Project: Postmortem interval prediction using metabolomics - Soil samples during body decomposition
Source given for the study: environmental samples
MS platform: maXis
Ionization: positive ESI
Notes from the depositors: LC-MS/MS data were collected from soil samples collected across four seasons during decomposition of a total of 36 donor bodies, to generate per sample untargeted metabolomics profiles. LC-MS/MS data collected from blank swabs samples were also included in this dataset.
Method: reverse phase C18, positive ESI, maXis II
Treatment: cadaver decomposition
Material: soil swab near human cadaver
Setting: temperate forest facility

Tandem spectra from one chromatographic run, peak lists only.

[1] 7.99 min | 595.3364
129.067 [9.2]
165.086 [7.9]
187.132 [9.1]
263.230 [16.5]
264.152 [8.3]
267.125 [10.3]
279.231 [8.3]
282.114 [7.6]
282.239 [8.0]
297.227 [7.9]
297.253 [10.5]
298.239 [8.8]
299.167 [7.6]
299.256 [10.3]
323.251 [8.0]
407.119 [8.9]
449.379 [8.9]
481.196 [14.1]
537.260 [19.9]
539.280 [13.3]
575.460 [10.4]
577.441 [15.2]
592.406 [11.5]
593.333 [91.6]
593.410 [17.6]
593.445 [9.2]
593.489 [19.7]
595.345 [100.0]

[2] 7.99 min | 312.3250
105.037 [18.0]
111.118 [59.4]
125.099 [43.7]
138.138 [39.1]
171.113 [29.7]
187.134 [48.4]
211.030 [31.3]
219.202 [42.2]
238.244 [43.7]
239.214 [44.5]
253.261 [29.7]
256.251 [78.1]
256.874 [14.1]
257.178 [18.8]
257.263 [29.7]
271.234 [50.0]
293.208 [100.0]
310.154 [45.3]
310.237 [22.7]
310.274 [28.1]
310.316 [71.9]

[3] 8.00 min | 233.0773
210.054 [2.7]
233.076 [100.0]

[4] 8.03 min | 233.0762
231.117 [8.6]
233.079 [100.0]

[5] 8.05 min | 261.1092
194.086 [100.0]

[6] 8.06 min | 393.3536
91.054 [34.1]
93.071 [36.7]
95.085 [22.3]
97.100 [33.2]
107.089 [30.1]
109.100 [54.2]
111.124 [23.1]
133.092 [56.8]
145.098 [56.8]
147.110 [24.4]
157.096 [30.6]
159.120 [47.2]
160.113 [21.8]
161.134 [22.3]
173.114 [47.2]
183.094 [29.3]
185.084 [28.4]
186.133 [27.9]
203.155 [27.5]
215.180 [24.0]
221.208 [24.0]
239.181 [22.3]
241.192 [48.9]
291.243 [36.7]
311.234 [24.0]
377.310 [25.8]
391.208 [25.3]
393.357 [100.0]

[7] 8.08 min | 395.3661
95.038 [27.1]
95.054 [32.3]
119.086 [22.9]
133.073 [17.3]
133.094 [67.7]
139.154 [19.5]
145.101 [25.9]
170.102 [24.4]
175.142 [23.7]
211.160 [23.7]
213.165 [38.7]
227.181 [33.8]
231.173 [21.1]
231.200 [19.2]
253.127 [23.3]
255.195 [20.7]
255.216 [18.4]
275.267 [20.3]
279.247 [25.2]
287.265 [18.4]
309.246 [25.6]
313.291 [19.2]
325.269 [24.4]
337.104 [18.4]
377.247 [19.2]
379.313 [27.8]
393.334 [33.1]
395.368 [100.0]

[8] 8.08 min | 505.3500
107.040 [3.9]
125.098 [4.6]
147.073 [5.2]
153.090 [5.0]
191.180 [3.1]
199.134 [3.3]
208.855 [3.5]
224.179 [5.1]
235.138 [7.3]
236.135 [4.0]
249.100 [4.5]
260.175 [6.1]
365.698 [4.4]
385.207 [4.0]
426.254 [5.3]
459.373 [4.7]
461.344 [3.7]
463.356 [9.5]
464.353 [4.7]
481.351 [5.9]
481.393 [7.3]
483.242 [3.4]
488.335 [4.6]
488.408 [4.1]
489.415 [3.7]
502.457 [4.2]
503.367 [3.6]
505.352 [100.0]

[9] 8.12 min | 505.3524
133.082 [5.8]
159.098 [5.7]
163.134 [6.0]
181.035 [5.7]
223.194 [7.1]
225.184 [12.7]
250.127 [8.3]
252.160 [7.2]
255.226 [13.3]
275.221 [8.5]
302.225 [8.7]
353.266 [6.9]
378.316 [8.3]
380.290 [7.1]
394.246 [7.8]
407.323 [6.0]
463.285 [6.7]
463.355 [16.8]
464.275 [7.8]
464.354 [5.7]
467.293 [5.8]
467.390 [5.8]
481.388 [6.0]
482.364 [6.9]
502.385 [9.9]
503.359 [17.5]
503.394 [9.0]
505.347 [100.0]

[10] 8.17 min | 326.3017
103.081 [18.4]
109.099 [8.6]
117.091 [6.2]
127.140 [9.6]
137.004 [6.9]
154.121 [6.7]
158.149 [12.3]
163.150 [8.0]
168.149 [8.3]
173.098 [8.1]
189.118 [9.6]
205.111 [10.2]
247.230 [4.5]
256.241 [17.3]
256.267 [28.4]
257.261 [7.5]
267.141 [6.2]
267.227 [8.1]
267.269 [32.4]
268.274 [13.1]
285.227 [7.7]
285.283 [100.0]
286.280 [24.8]
287.286 [6.9]
291.211 [7.2]
303.285 [23.2]
307.258 [12.3]
324.226 [6.4]

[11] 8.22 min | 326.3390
95.076 [33.1]
158.154 [45.7]
160.111 [39.4]
185.140 [28.4]
193.194 [23.6]
199.158 [34.7]
256.256 [100.0]
257.250 [33.1]
258.268 [43.3]
267.268 [74.0]
271.086 [50.4]
271.222 [26.8]
285.280 [49.6]
288.277 [45.7]
307.189 [22.0]

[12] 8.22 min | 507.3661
98.062 [6.6]
167.135 [6.1]
189.040 [5.9]
189.165 [3.0]
193.146 [3.0]
202.137 [4.2]
207.149 [3.1]
207.182 [4.6]
209.116 [3.6]
219.109 [4.1]
227.160 [2.8]
230.171 [5.3]
251.123 [4.1]
257.249 [4.2]
277.177 [3.9]
295.230 [5.6]
297.269 [4.3]
299.272 [4.3]
309.247 [2.7]
313.275 [4.2]
314.266 [6.9]
315.151 [3.2]
467.378 [5.8]
491.332 [3.8]
491.421 [3.1]
505.316 [8.1]
505.389 [4.9]
507.363 [100.0]

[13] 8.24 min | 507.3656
145.104 [90.4]
195.102 [45.2]
199.135 [100.0]
211.181 [71.2]
223.100 [57.5]
225.119 [57.5]
227.131 [58.9]
229.132 [67.1]
235.235 [97.3]
236.134 [57.5]
247.166 [74.0]
251.126 [67.1]
255.243 [43.8]
278.230 [61.6]
283.249 [39.7]
365.139 [52.1]
365.313 [67.1]
386.212 [58.9]
388.310 [39.7]
463.316 [68.5]
463.347 [49.3]
467.315 [58.9]
487.384 [58.9]
487.413 [49.3]
491.377 [41.1]
504.328 [84.9]
505.339 [38.4]
505.388 [93.1]

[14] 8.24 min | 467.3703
105.036 [70.9]
109.102 [86.1]
119.085 [70.9]
131.127 [100.0]
137.136 [55.7]
151.053 [89.9]
153.039 [64.6]
173.110 [45.6]
175.144 [41.8]
182.112 [62.1]
193.121 [46.8]
197.028 [40.5]
265.245 [45.6]
266.246 [73.4]
268.262 [64.6]
273.188 [34.2]
283.262 [70.9]
285.151 [41.8]
297.289 [88.6]
298.243 [36.7]
311.258 [74.7]
446.330 [26.6]
447.378 [48.1]
448.356 [59.5]
449.368 [45.6]
465.236 [63.3]
465.323 [83.6]
465.391 [87.4]

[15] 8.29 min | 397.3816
81.073 [20.2]
97.103 [18.2]
98.091 [13.4]
99.109 [17.5]
105.070 [19.5]
109.094 [18.2]
119.082 [19.9]
121.103 [23.6]
135.110 [20.2]
137.116 [20.9]
141.153 [19.2]
142.128 [29.8]
159.108 [17.8]
161.129 [20.5]
175.143 [17.5]
189.151 [29.4]
203.180 [35.3]
215.185 [16.8]
226.139 [26.0]
235.200 [14.0]
255.208 [25.3]
261.248 [16.1]
263.274 [22.3]
269.236 [21.9]
285.269 [20.9]
381.321 [21.2]
395.354 [26.7]
397.381 [100.0]

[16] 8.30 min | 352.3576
137.111 [4.4]
139.148 [5.6]
198.178 [6.4]
199.151 [2.4]
209.187 [4.0]
212.194 [2.8]
222.029 [3.7]
226.197 [2.8]
227.193 [3.7]
240.236 [2.5]
247.162 [2.6]
268.274 [3.5]
276.222 [5.4]
282.283 [6.9]
283.112 [4.0]
296.279 [4.4]
311.296 [3.2]
333.282 [3.1]
334.297 [3.2]
337.340 [3.7]
352.354 [100.0]

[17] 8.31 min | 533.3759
109.103 [4.0]
151.057 [6.5]
165.102 [6.0]
189.078 [3.5]
195.107 [6.1]
195.137 [4.5]
197.120 [4.2]
233.141 [5.5]
239.160 [5.5]
239.223 [4.3]
249.087 [5.2]
251.119 [5.1]
255.142 [4.4]
277.203 [6.0]
279.161 [3.7]
281.206 [4.5]
304.133 [4.5]
339.295 [5.0]
357.285 [5.5]
371.321 [5.7]
389.261 [5.5]
396.256 [7.0]
498.447 [3.7]
512.469 [3.6]
515.354 [4.2]
531.295 [4.6]
531.371 [10.4]
533.378 [100.0]

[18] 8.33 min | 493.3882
137.129 [20.8]
153.166 [18.3]
157.095 [13.1]
159.082 [17.7]
183.090 [21.1]
191.107 [15.6]
193.162 [13.5]
197.123 [17.3]
233.129 [17.7]
234.115 [17.7]
235.123 [36.3]
266.176 [17.7]
277.193 [18.7]
279.177 [14.5]
279.234 [24.2]
298.259 [14.5]
337.110 [18.7]
399.299 [18.3]
415.261 [13.5]
451.306 [15.9]
475.280 [13.1]
475.337 [33.9]
475.386 [26.6]
477.392 [13.1]
490.280 [12.8]
490.357 [18.0]
491.314 [21.8]
491.365 [100.0]

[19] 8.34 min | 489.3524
95.089 [7.7]
131.834 [2.3]
153.051 [6.9]
159.113 [4.8]
207.102 [5.5]
209.120 [5.1]
226.083 [4.2]
233.107 [38.5]
234.122 [6.1]
235.130 [14.7]
301.213 [8.9]
329.247 [4.6]
411.338 [3.6]
415.341 [6.0]
417.379 [6.4]
427.352 [4.0]
449.336 [3.6]
469.380 [5.2]
474.349 [4.3]
487.306 [9.0]
487.353 [14.6]
487.385 [13.9]
489.354 [100.0]

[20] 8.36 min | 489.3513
151.828 [6.5]
151.925 [3.2]
157.064 [9.7]
202.131 [13.7]
204.062 [8.1]
207.085 [6.9]
219.139 [2.5]
233.070 [11.6]
233.110 [76.2]
233.769 [3.0]
234.119 [13.0]
235.133 [17.1]
237.102 [9.5]
245.131 [13.4]
261.222 [12.7]
447.292 [5.1]
451.327 [11.8]
451.352 [9.7]
468.309 [14.6]
486.397 [15.5]
487.289 [15.7]
487.359 [43.8]
489.352 [100.0]

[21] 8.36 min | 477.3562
137.097 [7.5]
143.117 [2.9]
145.107 [12.5]
176.090 [8.4]
183.117 [5.6]
191.199 [3.6]
201.893 [2.7]
215.159 [10.3]
221.149 [6.6]
223.127 [9.5]
247.232 [6.3]
279.223 [6.8]
305.161 [7.5]
305.261 [3.3]
377.297 [8.9]
412.365 [11.5]
417.333 [5.1]
433.288 [5.6]
443.248 [9.4]
444.404 [9.4]
455.344 [9.2]
457.313 [5.3]
459.283 [5.6]
459.364 [8.6]
474.364 [8.4]
475.341 [21.9]
475.388 [5.0]
477.356 [100.0]

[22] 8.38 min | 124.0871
123.112 [15.8]
124.067 [13.8]
124.086 [100.0]

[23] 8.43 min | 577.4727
92.050 [10.8]
109.100 [14.9]
125.094 [10.7]
165.126 [10.5]
173.122 [11.4]
177.118 [11.6]
183.095 [8.1]
189.083 [8.5]
189.113 [17.5]
190.115 [7.3]
195.137 [10.6]
265.246 [50.3]
277.216 [100.0]
278.220 [27.0]
279.221 [13.1]
295.193 [23.8]
295.225 [69.2]
296.235 [19.4]
297.209 [7.3]
298.118 [7.8]
299.264 [7.6]
337.274 [8.0]
541.477 [7.9]
559.365 [7.6]
559.472 [14.0]
560.464 [10.3]
575.393 [30.3]
577.480 [13.2]

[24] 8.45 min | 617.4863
111.118 [6.6]
177.169 [8.3]
213.165 [8.6]
235.168 [6.0]
249.114 [6.4]
289.174 [6.2]
317.207 [8.6]
318.205 [5.3]
319.198 [8.4]
319.228 [15.2]
320.225 [13.0]
333.202 [9.6]
335.210 [15.2]
336.196 [5.5]
359.243 [5.4]
405.304 [6.6]
411.372 [6.3]
457.257 [5.4]
599.450 [5.8]
602.020 [5.9]
614.395 [16.5]
614.447 [16.4]
614.901 [6.3]
615.281 [7.3]
615.331 [7.9]
615.399 [11.5]
615.464 [28.1]
617.481 [100.0]

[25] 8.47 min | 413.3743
105.070 [26.6]
145.067 [15.2]
159.110 [33.7]
161.132 [19.0]
163.116 [14.9]
165.126 [21.8]
172.128 [21.5]
173.129 [54.7]
175.135 [18.7]
186.141 [13.4]
199.113 [15.4]
205.111 [15.7]
213.146 [13.4]
217.156 [13.7]
227.169 [13.9]
229.169 [13.9]
241.187 [20.5]
246.222 [14.9]
247.234 [18.0]
284.208 [13.9]
314.272 [20.5]
367.295 [14.7]
369.249 [13.4]
393.364 [17.2]
395.369 [46.1]
396.370 [33.9]
411.325 [20.8]
413.369 [100.0]

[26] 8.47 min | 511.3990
147.102 [5.5]
171.092 [5.9]
177.144 [6.3]
192.176 [7.5]
193.096 [6.4]
195.117 [7.4]
209.094 [6.3]
209.112 [7.7]
212.138 [6.3]
213.154 [9.0]
214.172 [7.8]
215.166 [5.6]
227.132 [6.0]
229.142 [100.0]
230.141 [22.4]
232.190 [5.6]
245.229 [12.1]
254.158 [6.7]
257.272 [7.5]
323.286 [69.9]
324.301 [21.7]
339.296 [5.8]
417.327 [6.2]
471.348 [6.8]
493.383 [45.0]
494.395 [34.2]
495.352 [6.8]
511.403 [11.3]

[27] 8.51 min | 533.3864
83.079 [3.4]
97.067 [3.6]
151.117 [5.6]
153.119 [5.0]
173.119 [4.9]
177.099 [5.0]
190.128 [3.5]
193.117 [3.8]
207.101 [4.8]
234.134 [5.8]
239.147 [5.0]
265.122 [5.1]
273.261 [3.3]
277.222 [5.0]
333.181 [3.1]
339.271 [4.3]
386.272 [2.9]
412.331 [5.5]
430.327 [7.2]
478.293 [4.1]
497.283 [3.5]
513.412 [3.6]
516.477 [3.1]
517.365 [3.3]
517.418 [3.0]
531.366 [18.2]
531.410 [12.8]
533.379 [100.0]

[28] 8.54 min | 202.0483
86.913 [4.3]
200.202 [20.9]
202.050 [100.0]

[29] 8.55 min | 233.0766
76.993 [100.0]
98.439 [100.0]
142.694 [40.0]
215.118 [100.0]

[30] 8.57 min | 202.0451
201.117 [10.5]
202.046 [100.0]
202.082 [8.7]
202.140 [17.4]

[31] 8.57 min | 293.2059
95.048 [100.0]
95.088 [34.0]
151.105 [52.4]
151.120 [40.1]
164.116 [40.1]
173.117 [36.7]
177.114 [18.4]
178.154 [40.8]
181.113 [22.5]
188.153 [42.2]
206.125 [43.5]
221.124 [25.8]
221.163 [40.8]
247.874 [17.7]
256.207 [24.5]
257.185 [26.5]
275.174 [32.6]
277.193 [32.6]

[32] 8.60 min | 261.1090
84.880 [3.4]
183.142 [10.2]
261.107 [100.0]

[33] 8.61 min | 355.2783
97.097 [17.0]
111.117 [10.8]
119.115 [3.7]
172.120 [11.0]
241.234 [9.6]
293.134 [11.0]
297.237 [10.2]
311.339 [17.3]
352.246 [8.2]
353.221 [15.9]
353.265 [15.0]
355.279 [100.0]

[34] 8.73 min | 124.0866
122.702 [1.7]
123.559 [2.0]
123.827 [1.2]
124.087 [100.0]
124.164 [0.6]

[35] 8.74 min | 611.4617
159.104 [3.3]
181.117 [3.3]
195.138 [3.7]
213.148 [3.5]
213.174 [3.4]
217.148 [4.6]
267.161 [4.9]
285.212 [4.8]
286.231 [3.6]
292.181 [5.4]
293.211 [3.1]
295.195 [4.5]
295.240 [4.2]
296.217 [3.5]
339.258 [3.6]
371.242 [5.6]
405.360 [4.8]
411.344 [3.4]
423.272 [5.0]
423.360 [100.0]
424.365 [28.4]
425.358 [12.6]
426.379 [3.5]
505.418 [4.5]
592.491 [3.8]
593.418 [4.8]
609.468 [6.3]
609.507 [5.6]

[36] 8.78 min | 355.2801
132.089 [10.6]
139.098 [12.7]
173.112 [14.0]
195.092 [12.7]
229.182 [8.5]
247.237 [11.1]
253.133 [18.0]
313.239 [9.0]
314.292 [6.3]
353.289 [29.9]
353.338 [15.1]
355.276 [100.0]

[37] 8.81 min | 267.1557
107.087 [100.0]
109.099 [94.6]
110.102 [74.5]
115.108 [23.6]
121.058 [60.0]

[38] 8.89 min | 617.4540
103.074 [22.8]
149.099 [22.0]
161.094 [30.8]
175.144 [21.2]
204.087 [22.8]
225.036 [30.0]
242.193 [33.2]
273.159 [22.0]
277.215 [60.8]
281.252 [20.0]
283.257 [20.8]
300.149 [20.0]
307.187 [20.8]
309.225 [27.6]
319.246 [34.0]
321.273 [20.8]
326.193 [21.6]
333.158 [26.4]
335.246 [29.6]
336.262 [26.4]
363.233 [21.2]
439.330 [22.0]
480.360 [24.0]
545.399 [27.6]
602.535 [26.8]
614.488 [32.4]
615.432 [96.8]
615.450 [100.0]

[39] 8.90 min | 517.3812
101.096 [2.7]
109.074 [3.1]
127.150 [4.0]
173.057 [3.1]
195.097 [6.0]
199.161 [5.1]
214.153 [4.8]
233.128 [3.6]
235.069 [3.4]
235.135 [5.6]
237.149 [3.1]
241.232 [4.9]
255.232 [3.3]
287.123 [4.0]
291.209 [4.9]
317.234 [4.2]
323.279 [2.8]
325.307 [2.9]
379.245 [2.6]
441.335 [3.3]
473.370 [4.3]
496.426 [5.4]
498.437 [2.5]
512.575 [2.7]
515.340 [2.6]
515.381 [7.1]
515.412 [8.5]
517.386 [100.0]

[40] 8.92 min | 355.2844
119.086 [68.0]
285.260 [93.0]
333.837 [31.9]
335.221 [73.6]
353.268 [41.7]
353.350 [100.0]

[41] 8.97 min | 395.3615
83.087 [46.7]
95.083 [39.2]
105.069 [41.7]
107.081 [44.2]
113.043 [43.3]
133.097 [59.1]
145.101 [47.5]
159.106 [34.2]
161.092 [45.0]
175.153 [40.0]
185.126 [66.6]
189.167 [34.2]
193.195 [33.3]
195.102 [67.5]
207.210 [41.7]
241.155 [30.0]
242.202 [68.3]
247.241 [67.5]
255.208 [67.5]
275.281 [40.8]
280.102 [38.3]
323.267 [31.6]
337.012 [40.0]
348.048 [32.5]
375.385 [41.7]
377.218 [40.0]
377.324 [41.7]
393.317 [100.0]

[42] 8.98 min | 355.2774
146.083 [14.8]
319.235 [5.6]
331.292 [14.6]
355.281 [100.0]

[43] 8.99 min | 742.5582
95.083 [4.2]
233.146 [3.8]
245.227 [11.8]
250.243 [6.6]
262.246 [100.0]
263.182 [5.7]
263.255 [24.0]
264.262 [5.0]
280.261 [9.3]
295.199 [4.3]
300.299 [4.7]
351.061 [3.8]
397.389 [4.1]
532.460 [4.2]
544.416 [5.2]
544.503 [16.6]
545.495 [8.0]
546.521 [7.0]
562.424 [4.2]
562.514 [27.8]
562.621 [4.0]
563.468 [6.1]
563.521 [25.2]
580.506 [6.0]
724.565 [40.2]
725.576 [23.6]
726.581 [5.9]
739.553 [6.9]

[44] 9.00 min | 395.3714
93.041 [56.8]
95.089 [82.9]
109.099 [42.0]
127.147 [58.0]
133.109 [61.3]
136.116 [69.3]
173.095 [40.9]
179.178 [50.0]
195.104 [37.5]
211.210 [62.5]
213.121 [62.5]
215.192 [52.3]
235.217 [51.1]
247.125 [45.5]
255.202 [89.7]
315.311 [51.1]
317.735 [75.0]
329.317 [46.6]
337.078 [100.0]
348.108 [37.5]
352.148 [51.1]
357.357 [36.4]
378.322 [46.6]
379.355 [42.0]
393.263 [37.5]
393.287 [50.0]
393.348 [38.6]
393.368 [38.6]

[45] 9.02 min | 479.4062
93.066 [8.9]
95.052 [7.3]
95.086 [18.6]
97.094 [10.7]
119.085 [19.9]
125.047 [9.8]
133.105 [14.8]
137.132 [13.7]
151.144 [9.3]
161.089 [9.4]
161.130 [56.5]
165.128 [8.9]
179.143 [100.0]
179.181 [9.8]
180.132 [20.6]
197.152 [80.5]
198.136 [11.2]
198.156 [16.1]
199.156 [8.3]
215.163 [99.0]
216.156 [13.4]
265.249 [33.9]
266.248 [15.5]
337.081 [8.2]
366.323 [8.3]
461.350 [16.3]
461.412 [13.4]
477.367 [8.4]

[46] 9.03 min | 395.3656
95.085 [40.0]
125.137 [17.5]
143.087 [12.4]
145.104 [17.1]
147.110 [37.5]
149.136 [14.6]
157.102 [18.7]
159.113 [18.4]
171.122 [15.2]
175.158 [14.9]
183.170 [20.0]
185.077 [15.6]
193.147 [17.5]
197.131 [12.7]
199.128 [15.2]
202.150 [13.6]
208.215 [16.8]
241.200 [12.4]
253.180 [14.6]
258.219 [20.0]
271.212 [11.1]
275.270 [10.8]
327.291 [12.7]
337.105 [25.7]
359.240 [16.2]
377.332 [22.2]
393.306 [42.2]
395.362 [100.0]

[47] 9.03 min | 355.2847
97.103 [100.0]
147.118 [67.6]
159.115 [63.4]
265.226 [18.3]
310.286 [53.5]
311.171 [66.2]
314.169 [70.5]
353.161 [71.9]
353.254 [47.9]

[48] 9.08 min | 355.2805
123.115 [2.2]
145.106 [5.1]
194.076 [5.6]
308.258 [6.8]
355.277 [100.0]

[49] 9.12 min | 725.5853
95.090 [3.3]
189.121 [4.5]
208.136 [2.9]
250.240 [3.4]
262.247 [22.1]
263.256 [4.1]
277.233 [3.2]
280.261 [7.5]
281.137 [2.9]
337.094 [3.1]
411.340 [4.0]
411.374 [3.7]
412.289 [3.6]
448.283 [4.8]
453.345 [2.8]
546.500 [3.5]
547.457 [3.7]
547.531 [3.3]
564.521 [4.2]
663.424 [2.8]
663.480 [4.2]
693.464 [2.9]
708.599 [7.7]
709.591 [3.6]
722.554 [3.9]
723.522 [5.7]
723.564 [5.7]
725.587 [100.0]

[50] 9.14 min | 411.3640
93.061 [17.2]
185.119 [8.4]
191.165 [10.9]
209.141 [4.9]
210.171 [12.9]
215.185 [9.0]
233.230 [11.7]
235.243 [8.2]
236.011 [12.1]
243.223 [14.8]
257.225 [11.1]
271.192 [21.4]
271.240 [10.9]
282.277 [9.0]
352.248 [7.4]
374.209 [9.2]
375.381 [10.5]
391.386 [15.6]
393.313 [6.0]
394.222 [7.2]
395.411 [11.3]
409.245 [12.3]
409.296 [8.6]
409.340 [24.8]
411.358 [100.0]

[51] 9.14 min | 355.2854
84.086 [2.8]
111.867 [4.6]
222.049 [2.8]
223.037 [19.8]
338.329 [5.2]
353.194 [10.3]
355.283 [100.0]
